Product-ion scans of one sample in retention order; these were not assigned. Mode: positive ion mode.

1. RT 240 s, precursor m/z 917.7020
m/z 157.050, ab 69
m/z 158.969, ab 96
m/z 223.088, ab 56
m/z 277.966, ab 69
m/z 342.174, ab 69
m/z 380.258, ab 65
m/z 471.228, ab 82
m/z 531.247, ab 61
m/z 551.878, ab 56
m/z 573.925, ab 66
m/z 575.340, ab 89
m/z 576.285, ab 61
m/z 581.733, ab 68
m/z 588.773, ab 58
m/z 590.994, ab 76
m/z 617.936, ab 70
m/z 620.815, ab 100
m/z 638.864, ab 68
m/z 679.951, ab 68
m/z 716.490, ab 68
m/z 724.964, ab 72
m/z 725.527, ab 85
m/z 741.538, ab 61
m/z 758.014, ab 72
m/z 827.957, ab 75
m/z 829.125, ab 72
m/z 843.081, ab 99
m/z 892.433, ab 63

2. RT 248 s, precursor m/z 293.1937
m/z 98.991, ab 12
m/z 116.000, ab 10
m/z 138.133, ab 17
m/z 140.110, ab 11
m/z 155.127, ab 22
m/z 163.037, ab 11
m/z 171.070, ab 13
m/z 175.063, ab 11
m/z 177.020, ab 14
m/z 178.117, ab 11
m/z 189.080, ab 12
m/z 193.118, ab 26
m/z 194.086, ab 16
m/z 195.090, ab 10
m/z 204.107, ab 13
m/z 212.097, ab 50
m/z 214.106, ab 11
m/z 216.091, ab 11
m/z 221.106, ab 15
m/z 228.963, ab 10
m/z 230.105, ab 100
m/z 234.101, ab 13
m/z 235.101, ab 12
m/z 248.114, ab 39
m/z 248.158, ab 13
m/z 255.104, ab 13
m/z 257.117, ab 17
m/z 268.893, ab 11

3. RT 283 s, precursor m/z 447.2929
m/z 99.063, ab 12
m/z 111.042, ab 11
m/z 115.034, ab 10
m/z 131.011, ab 14
m/z 141.977, ab 11
m/z 154.942, ab 12
m/z 171.117, ab 13
m/z 191.076, ab 12
m/z 195.107, ab 9
m/z 199.987, ab 12
m/z 209.994, ab 14
m/z 223.165, ab 9
m/z 255.162, ab 15
m/z 281.917, ab 11
m/z 295.111, ab 9
m/z 313.202, ab 9
m/z 315.045, ab 9
m/z 320.897, ab 13
m/z 320.976, ab 11
m/z 330.964, ab 13
m/z 331.208, ab 14
m/z 337.173, ab 10
m/z 380.843, ab 9
m/z 391.185, ab 12
m/z 391.252, ab 13
m/z 426.823, ab 9
m/z 429.110, ab 11
m/z 447.293, ab 100

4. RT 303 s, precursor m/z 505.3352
m/z 97.098, ab 11
m/z 107.087, ab 17
m/z 130.084, ab 12
m/z 141.104, ab 10
m/z 153.091, ab 12
m/z 188.958, ab 12
m/z 226.958, ab 14
m/z 228.975, ab 12
m/z 233.066, ab 12
m/z 237.144, ab 14
m/z 249.113, ab 14
m/z 279.130, ab 13
m/z 283.063, ab 12
m/z 298.976, ab 14
m/z 317.091, ab 11
m/z 319.680, ab 12
m/z 334.011, ab 13
m/z 335.208, ab 10
m/z 343.218, ab 13
m/z 368.878, ab 12
m/z 369.917, ab 12
m/z 400.972, ab 16
m/z 401.028, ab 13
m/z 409.712, ab 11
m/z 411.219, ab 10
m/z 413.059, ab 11
m/z 418.510, ab 14
m/z 505.338, ab 100

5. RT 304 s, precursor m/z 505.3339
m/z 131.005, ab 12
m/z 141.071, ab 12
m/z 148.057, ab 15
m/z 153.089, ab 14
m/z 194.857, ab 12
m/z 200.201, ab 13
m/z 221.115, ab 12
m/z 227.075, ab 15
m/z 238.975, ab 15
m/z 241.140, ab 13
m/z 271.934, ab 12
m/z 289.006, ab 16
m/z 298.965, ab 16
m/z 300.039, ab 16
m/z 319.144, ab 14
m/z 321.011, ab 14
m/z 334.204, ab 13
m/z 334.971, ab 17
m/z 341.159, ab 17
m/z 382.439, ab 14
m/z 384.151, ab 12
m/z 389.221, ab 13
m/z 393.098, ab 18
m/z 399.198, ab 12
m/z 404.007, ab 13
m/z 404.957, ab 13
m/z 407.225, ab 15
m/z 505.332, ab 100

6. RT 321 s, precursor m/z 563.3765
m/z 84.080, ab 10
m/z 99.947, ab 15
m/z 116.000, ab 10
m/z 157.099, ab 8
m/z 162.049, ab 11
m/z 175.082, ab 10
m/z 182.917, ab 15
m/z 263.013, ab 12
m/z 285.946, ab 8
m/z 307.184, ab 22
m/z 311.183, ab 9
m/z 316.822, ab 10
m/z 329.241, ab 16
m/z 358.217, ab 8
m/z 362.984, ab 9
m/z 377.234, ab 10
m/z 387.115, ab 14
m/z 387.991, ab 12
m/z 396.891, ab 9
m/z 400.352, ab 14
m/z 400.988, ab 12
m/z 408.957, ab 11
m/z 410.953, ab 11
m/z 429.003, ab 10
m/z 436.853, ab 12
m/z 494.385, ab 10
m/z 527.345, ab 12
m/z 563.376, ab 100

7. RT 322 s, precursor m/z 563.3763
m/z 50.954, ab 16
m/z 110.072, ab 18
m/z 116.081, ab 18
m/z 131.001, ab 18
m/z 143.993, ab 14
m/z 164.923, ab 16
m/z 221.189, ab 13
m/z 240.098, ab 13
m/z 265.051, ab 18
m/z 271.121, ab 15
m/z 277.035, ab 15
m/z 289.730, ab 14
m/z 314.209, ab 14
m/z 318.895, ab 18
m/z 320.840, ab 15
m/z 325.227, ab 13
m/z 363.074, ab 18
m/z 366.906, ab 13
m/z 386.192, ab 13
m/z 387.212, ab 14
m/z 399.230, ab 15
m/z 402.917, ab 13
m/z 404.870, ab 18
m/z 405.050, ab 17
m/z 448.285, ab 14
m/z 483.352, ab 13
m/z 561.270, ab 19
m/z 563.378, ab 100

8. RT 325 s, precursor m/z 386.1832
m/z 121.068, ab 6
m/z 125.095, ab 5
m/z 153.015, ab 7
m/z 167.010, ab 8
m/z 176.051, ab 6
m/z 187.029, ab 7
m/z 200.891, ab 6
m/z 204.838, ab 5
m/z 208.031, ab 6
m/z 209.035, ab 5
m/z 209.090, ab 6
m/z 217.155, ab 14
m/z 224.939, ab 7
m/z 230.138, ab 5
m/z 232.775, ab 7
m/z 233.190, ab 100
m/z 234.194, ab 16
m/z 246.948, ab 6
m/z 257.016, ab 9
m/z 257.102, ab 5
m/z 261.108, ab 5
m/z 269.112, ab 6
m/z 277.168, ab 8
m/z 280.910, ab 5
m/z 281.037, ab 6
m/z 283.916, ab 6
m/z 324.060, ab 6
m/z 356.871, ab 7

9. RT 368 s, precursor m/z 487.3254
m/z 109.061, ab 13
m/z 120.092, ab 12
m/z 121.094, ab 14
m/z 135.085, ab 16
m/z 142.947, ab 12
m/z 156.077, ab 14
m/z 177.171, ab 9
m/z 216.876, ab 13
m/z 237.095, ab 10
m/z 240.977, ab 15
m/z 269.086, ab 11
m/z 278.938, ab 13
m/z 290.160, ab 15
m/z 298.739, ab 9
m/z 309.250, ab 11
m/z 323.234, ab 10
m/z 339.040, ab 9
m/z 349.125, ab 10
m/z 351.264, ab 14
m/z 363.969, ab 10
m/z 372.015, ab 14
m/z 409.162, ab 13
m/z 411.275, ab 14
m/z 413.172, ab 9
m/z 416.099, ab 10
m/z 445.268, ab 13
m/z 482.239, ab 11
m/z 487.325, ab 100

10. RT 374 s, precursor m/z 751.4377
m/z 119.088, ab 10
m/z 131.970, ab 8
m/z 183.102, ab 10
m/z 184.066, ab 12
m/z 185.171, ab 10
m/z 235.110, ab 13
m/z 300.869, ab 9
m/z 337.228, ab 11
m/z 338.207, ab 8
m/z 343.101, ab 8
m/z 346.212, ab 8
m/z 355.176, ab 8
m/z 367.231, ab 11
m/z 379.177, ab 12
m/z 381.185, ab 9
m/z 385.899, ab 9
m/z 388.175, ab 10
m/z 409.029, ab 8
m/z 437.192, ab 100
m/z 438.194, ab 57
m/z 439.199, ab 18
m/z 533.136, ab 8
m/z 544.283, ab 12
m/z 569.135, ab 10
m/z 600.309, ab 8
m/z 715.426, ab 9
m/z 725.243, ab 8
m/z 729.908, ab 10

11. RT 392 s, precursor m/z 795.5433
m/z 162.999, ab 11
m/z 173.128, ab 11
m/z 184.081, ab 12
m/z 202.993, ab 10
m/z 293.219, ab 8
m/z 329.180, ab 11
m/z 411.227, ab 13
m/z 413.302, ab 8
m/z 443.233, ab 11
m/z 457.266, ab 10
m/z 460.280, ab 11
m/z 483.279, ab 9
m/z 499.232, ab 9
m/z 502.319, ab 8
m/z 507.249, ab 12
m/z 520.344, ab 8
m/z 521.165, ab 8
m/z 522.273, ab 10
m/z 538.335, ab 8
m/z 542.322, ab 26
m/z 591.318, ab 10
m/z 615.221, ab 8
m/z 647.682, ab 9
m/z 665.294, ab 9
m/z 679.028, ab 8
m/z 792.331, ab 10
m/z 793.320, ab 9
m/z 795.546, ab 100

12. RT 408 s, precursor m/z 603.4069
m/z 104.105, ab 14
m/z 124.999, ab 9
m/z 210.910, ab 13
m/z 211.939, ab 13
m/z 257.096, ab 11
m/z 262.095, ab 11
m/z 275.126, ab 9
m/z 278.927, ab 15
m/z 290.136, ab 10
m/z 294.145, ab 8
m/z 298.158, ab 10
m/z 305.028, ab 9
m/z 316.921, ab 10
m/z 320.228, ab 13
m/z 333.162, ab 10
m/z 339.285, ab 9
m/z 341.201, ab 9
m/z 357.182, ab 9
m/z 365.237, ab 11
m/z 447.263, ab 10
m/z 459.060, ab 10
m/z 459.265, ab 12
m/z 473.682, ab 10
m/z 486.149, ab 10
m/z 518.326, ab 10
m/z 533.300, ab 10
m/z 539.238, ab 15
m/z 603.405, ab 100

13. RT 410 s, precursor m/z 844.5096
m/z 86.099, ab 9
m/z 104.106, ab 39
m/z 117.090, ab 6
m/z 124.937, ab 6
m/z 176.141, ab 6
m/z 184.078, ab 7
m/z 184.104, ab 6
m/z 199.111, ab 6
m/z 233.178, ab 6
m/z 281.183, ab 5
m/z 291.219, ab 6
m/z 349.254, ab 6
m/z 353.155, ab 5
m/z 379.881, ab 6
m/z 413.273, ab 6
m/z 445.130, ab 7
m/z 459.252, ab 16
m/z 460.255, ab 10
m/z 496.340, ab 5
m/z 497.356, ab 6
m/z 517.847, ab 6
m/z 518.321, ab 100
m/z 519.326, ab 35
m/z 520.332, ab 9
m/z 522.217, ab 5
m/z 524.309, ab 5
m/z 639.531, ab 6
m/z 656.982, ab 6

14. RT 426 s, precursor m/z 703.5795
m/z 118.962, ab 9
m/z 136.085, ab 12
m/z 150.016, ab 9
m/z 155.194, ab 10
m/z 164.929, ab 15
m/z 184.074, ab 100
m/z 185.074, ab 11
m/z 186.068, ab 9
m/z 222.884, ab 10
m/z 284.859, ab 15
m/z 341.169, ab 9
m/z 357.255, ab 12
m/z 359.188, ab 10
m/z 366.127, ab 11
m/z 371.242, ab 12
m/z 376.002, ab 9
m/z 380.762, ab 11
m/z 385.185, ab 9
m/z 389.324, ab 10
m/z 400.217, ab 9
m/z 401.244, ab 13
m/z 402.192, ab 9
m/z 430.190, ab 11
m/z 485.283, ab 9
m/z 521.256, ab 10
m/z 538.211, ab 9
m/z 626.341, ab 9
m/z 656.469, ab 12

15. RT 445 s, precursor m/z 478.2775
m/z 98.986, ab 6
m/z 109.105, ab 7
m/z 119.084, ab 9
m/z 121.061, ab 7
m/z 124.021, ab 8
m/z 167.880, ab 8
m/z 181.082, ab 7
m/z 185.079, ab 9
m/z 198.055, ab 7
m/z 216.063, ab 7
m/z 222.115, ab 10
m/z 224.122, ab 7
m/z 225.989, ab 9
m/z 263.229, ab 6
m/z 279.146, ab 7
m/z 303.869, ab 7
m/z 307.313, ab 7
m/z 310.153, ab 7
m/z 310.307, ab 13
m/z 341.304, ab 100
m/z 341.346, ab 7
m/z 355.216, ab 7
m/z 364.155, ab 6
m/z 418.254, ab 8
m/z 421.276, ab 12
m/z 423.237, ab 7
m/z 423.306, ab 8
m/z 478.280, ab 18

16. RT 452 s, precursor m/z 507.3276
m/z 119.084, ab 14
m/z 121.105, ab 14
m/z 155.936, ab 12
m/z 164.931, ab 14
m/z 177.804, ab 12
m/z 179.798, ab 13
m/z 190.078, ab 15
m/z 194.932, ab 13
m/z 198.971, ab 16
m/z 200.092, ab 14
m/z 216.063, ab 13
m/z 236.093, ab 13
m/z 251.076, ab 15
m/z 263.126, ab 14
m/z 286.135, ab 12
m/z 287.198, ab 16
m/z 288.180, ab 15
m/z 335.190, ab 14
m/z 368.351, ab 14
m/z 381.194, ab 12
m/z 393.157, ab 12
m/z 397.148, ab 14
m/z 426.667, ab 13
m/z 461.203, ab 27
m/z 464.281, ab 12
m/z 475.991, ab 13
m/z 483.069, ab 12
m/z 507.328, ab 100

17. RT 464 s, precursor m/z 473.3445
m/z 66.881, ab 6
m/z 87.018, ab 7
m/z 126.974, ab 6
m/z 143.085, ab 7
m/z 147.082, ab 5
m/z 149.063, ab 9
m/z 181.090, ab 7
m/z 184.069, ab 8
m/z 196.896, ab 6
m/z 206.003, ab 8
m/z 230.120, ab 7
m/z 237.166, ab 9
m/z 251.132, ab 7
m/z 252.160, ab 5
m/z 255.133, ab 7
m/z 273.194, ab 5
m/z 303.205, ab 7
m/z 307.031, ab 5
m/z 326.222, ab 6
m/z 327.206, ab 5
m/z 355.210, ab 6
m/z 357.198, ab 5
m/z 373.313, ab 7
m/z 429.267, ab 8
m/z 430.181, ab 6
m/z 458.334, ab 7
m/z 467.439, ab 6
m/z 473.343, ab 100

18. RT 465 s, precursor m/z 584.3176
m/z 119.047, ab 16
m/z 146.006, ab 13
m/z 146.032, ab 14
m/z 156.082, ab 13
m/z 164.928, ab 14
m/z 172.079, ab 22
m/z 191.137, ab 14
m/z 201.077, ab 15
m/z 216.051, ab 22
m/z 243.083, ab 16
m/z 271.079, ab 16
m/z 301.142, ab 15
m/z 303.090, ab 17
m/z 322.214, ab 19
m/z 340.227, ab 68
m/z 341.228, ab 15
m/z 342.236, ab 20
m/z 351.240, ab 17
m/z 351.316, ab 14
m/z 367.243, ab 26
m/z 377.143, ab 16
m/z 385.251, ab 52
m/z 439.302, ab 20
m/z 484.284, ab 13
m/z 525.274, ab 13
m/z 540.337, ab 29
m/z 552.180, ab 14
m/z 584.314, ab 100

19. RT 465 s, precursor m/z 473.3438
m/z 105.071, ab 8
m/z 112.851, ab 6
m/z 126.024, ab 7
m/z 139.076, ab 5
m/z 159.079, ab 5
m/z 159.995, ab 5
m/z 167.049, ab 5
m/z 177.055, ab 8
m/z 180.951, ab 7
m/z 184.072, ab 5
m/z 222.088, ab 5
m/z 230.156, ab 5
m/z 239.233, ab 7
m/z 247.238, ab 6
m/z 278.115, ab 5
m/z 282.251, ab 5
m/z 309.229, ab 7
m/z 323.155, ab 7
m/z 331.206, ab 5
m/z 343.218, ab 6
m/z 363.158, ab 6
m/z 375.212, ab 5
m/z 413.018, ab 6
m/z 415.199, ab 6
m/z 429.179, ab 5
m/z 457.070, ab 6
m/z 471.193, ab 5
m/z 473.344, ab 100

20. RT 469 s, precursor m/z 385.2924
m/z 80.947, ab 5
m/z 95.089, ab 5
m/z 109.100, ab 4
m/z 133.032, ab 5
m/z 136.117, ab 5
m/z 142.976, ab 4
m/z 161.139, ab 4
m/z 180.179, ab 5
m/z 184.069, ab 6
m/z 197.136, ab 4
m/z 209.113, ab 6
m/z 217.075, ab 4
m/z 225.037, ab 4
m/z 252.141, ab 6
m/z 263.936, ab 4
m/z 297.280, ab 5
m/z 310.044, ab 5
m/z 311.232, ab 5
m/z 322.805, ab 5
m/z 324.103, ab 4
m/z 324.325, ab 29
m/z 325.331, ab 6
m/z 327.088, ab 5
m/z 358.100, ab 6
m/z 368.962, ab 6
m/z 382.789, ab 6
m/z 383.182, ab 5
m/z 385.292, ab 100

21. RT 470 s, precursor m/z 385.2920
m/z 85.100, ab 7
m/z 88.039, ab 8
m/z 97.094, ab 5
m/z 133.105, ab 8
m/z 147.122, ab 9
m/z 149.130, ab 8
m/z 154.067, ab 8
m/z 161.156, ab 6
m/z 165.084, ab 11
m/z 184.074, ab 8
m/z 185.011, ab 5
m/z 191.140, ab 6
m/z 209.075, ab 6
m/z 213.072, ab 6
m/z 217.192, ab 9
m/z 246.164, ab 6
m/z 273.118, ab 7
m/z 282.247, ab 6
m/z 301.166, ab 7
m/z 324.326, ab 35
m/z 325.324, ab 7
m/z 327.066, ab 9
m/z 327.245, ab 6
m/z 329.172, ab 6
m/z 381.969, ab 6
m/z 383.240, ab 5
m/z 383.287, ab 8
m/z 385.293, ab 100

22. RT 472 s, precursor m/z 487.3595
m/z 85.032, ab 7
m/z 93.076, ab 10
m/z 106.084, ab 8
m/z 149.133, ab 8
m/z 150.076, ab 9
m/z 157.087, ab 10
m/z 184.069, ab 10
m/z 185.154, ab 10
m/z 189.130, ab 10
m/z 193.087, ab 9
m/z 197.096, ab 7
m/z 265.145, ab 14
m/z 292.028, ab 9
m/z 309.141, ab 7
m/z 311.165, ab 9
m/z 312.165, ab 10
m/z 315.165, ab 8
m/z 338.294, ab 9
m/z 357.280, ab 13
m/z 369.122, ab 10
m/z 371.248, ab 8
m/z 383.228, ab 10
m/z 396.834, ab 8
m/z 401.174, ab 9
m/z 415.219, ab 8
m/z 480.842, ab 10
m/z 485.281, ab 9
m/z 487.362, ab 100

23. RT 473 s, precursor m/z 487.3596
m/z 86.931, ab 9
m/z 98.979, ab 8
m/z 119.083, ab 9
m/z 127.018, ab 10
m/z 134.999, ab 9
m/z 144.136, ab 10
m/z 158.963, ab 10
m/z 172.062, ab 8
m/z 173.081, ab 8
m/z 176.994, ab 8
m/z 189.023, ab 11
m/z 199.153, ab 8
m/z 233.087, ab 8
m/z 243.141, ab 11
m/z 247.025, ab 9
m/z 252.861, ab 11
m/z 292.239, ab 10
m/z 293.184, ab 9
m/z 295.220, ab 9
m/z 307.205, ab 9
m/z 307.285, ab 9
m/z 309.169, ab 9
m/z 320.679, ab 8
m/z 367.214, ab 8
m/z 397.219, ab 7
m/z 425.292, ab 9
m/z 452.284, ab 8
m/z 487.360, ab 100

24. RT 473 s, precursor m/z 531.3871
m/z 58.067, ab 9
m/z 109.094, ab 10
m/z 115.024, ab 9
m/z 116.023, ab 8
m/z 136.122, ab 8
m/z 143.015, ab 19
m/z 164.932, ab 11
m/z 175.129, ab 10
m/z 181.146, ab 13
m/z 184.074, ab 9
m/z 226.051, ab 8
m/z 246.195, ab 7
m/z 256.150, ab 8
m/z 260.123, ab 10
m/z 279.169, ab 10
m/z 301.938, ab 12
m/z 310.205, ab 10
m/z 330.193, ab 8
m/z 353.207, ab 9
m/z 356.172, ab 9
m/z 366.187, ab 11
m/z 371.965, ab 11
m/z 395.216, ab 11
m/z 415.222, ab 11
m/z 447.212, ab 8
m/z 469.317, ab 10
m/z 528.303, ab 11
m/z 531.385, ab 100

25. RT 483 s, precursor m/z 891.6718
m/z 377.261, ab 5
m/z 401.266, ab 7
m/z 537.393, ab 100
m/z 537.484, ab 4
m/z 538.401, ab 32
m/z 539.394, ab 10
m/z 540.395, ab 4

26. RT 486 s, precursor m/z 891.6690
m/z 537.393, ab 100
m/z 538.397, ab 39
m/z 539.392, ab 11

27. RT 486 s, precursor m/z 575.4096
m/z 161.065, ab 13
m/z 164.923, ab 11
m/z 179.143, ab 14
m/z 186.124, ab 18
m/z 191.150, ab 12
m/z 209.110, ab 14
m/z 221.118, ab 13
m/z 221.156, ab 15
m/z 223.091, ab 12
m/z 241.066, ab 14
m/z 257.127, ab 12
m/z 269.220, ab 13
m/z 287.130, ab 12
m/z 291.231, ab 13
m/z 308.146, ab 17
m/z 320.263, ab 11
m/z 369.259, ab 11
m/z 405.210, ab 20
m/z 405.254, ab 12
m/z 409.185, ab 11
m/z 413.287, ab 12
m/z 446.204, ab 13
m/z 450.755, ab 15
m/z 509.445, ab 12
m/z 516.327, ab 33
m/z 517.345, ab 13
m/z 535.165, ab 12
m/z 575.411, ab 100

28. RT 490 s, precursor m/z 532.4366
m/z 89.008, ab 43
m/z 90.008, ab 29
m/z 102.052, ab 30
m/z 115.021, ab 43
m/z 143.016, ab 100
m/z 145.008, ab 38
m/z 181.090, ab 31
m/z 184.069, ab 58
m/z 219.033, ab 34
m/z 234.075, ab 30
m/z 237.169, ab 43
m/z 253.152, ab 33
m/z 257.089, ab 31
m/z 262.076, ab 33
m/z 275.040, ab 22
m/z 286.141, ab 30
m/z 292.243, ab 38
m/z 300.076, ab 29
m/z 336.147, ab 23
m/z 336.177, ab 36
m/z 337.202, ab 25
m/z 347.192, ab 23
m/z 377.251, ab 27
m/z 382.182, ab 27
m/z 384.346, ab 29
m/z 440.304, ab 22
m/z 516.410, ab 60
m/z 529.291, ab 22

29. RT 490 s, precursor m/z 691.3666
m/z 124.039, ab 14
m/z 134.091, ab 13
m/z 183.105, ab 13
m/z 184.066, ab 19
m/z 204.084, ab 15
m/z 228.041, ab 12
m/z 301.173, ab 14
m/z 320.239, ab 13
m/z 336.217, ab 12
m/z 336.291, ab 12
m/z 337.263, ab 13
m/z 337.300, ab 13
m/z 339.278, ab 12
m/z 341.180, ab 14
m/z 341.221, ab 15
m/z 347.196, ab 13
m/z 357.141, ab 14
m/z 369.248, ab 14
m/z 374.215, ab 14
m/z 377.265, ab 45
m/z 377.307, ab 18
m/z 393.263, ab 14
m/z 405.158, ab 12
m/z 415.211, ab 15
m/z 430.185, ab 16
m/z 578.347, ab 14
m/z 670.065, ab 12
m/z 691.372, ab 100

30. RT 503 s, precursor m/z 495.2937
m/z 139.074, ab 12
m/z 154.094, ab 9
m/z 181.026, ab 12
m/z 185.082, ab 49
m/z 186.087, ab 10
m/z 190.160, ab 12
m/z 193.030, ab 10
m/z 244.011, ab 12
m/z 246.105, ab 10
m/z 247.204, ab 11
m/z 250.148, ab 10
m/z 251.092, ab 13
m/z 277.174, ab 12
m/z 323.145, ab 12
m/z 323.352, ab 20
m/z 331.228, ab 15
m/z 350.319, ab 9
m/z 352.118, ab 10
m/z 379.216, ab 11
m/z 383.166, ab 13
m/z 384.168, ab 16
m/z 428.287, ab 11
m/z 435.272, ab 11
m/z 439.892, ab 10
m/z 477.341, ab 11
m/z 493.228, ab 10
m/z 493.369, ab 13
m/z 495.288, ab 100

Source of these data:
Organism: Mus musculus
Instrument: maXis
Study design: Metabolomes of organs from germ-free and specific pathogen free female mice were profiled to see how the microbiota shapes the chemistry of many body sites. Tissues were extracted with ethanol-water or methanol-water, with blanks and pooled mixes included.
Genotype: specific pathogen free
Extract: ethanol-water (9:1)
Health: healthy
Method: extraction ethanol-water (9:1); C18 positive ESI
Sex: female
Study: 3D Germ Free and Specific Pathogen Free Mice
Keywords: mouse
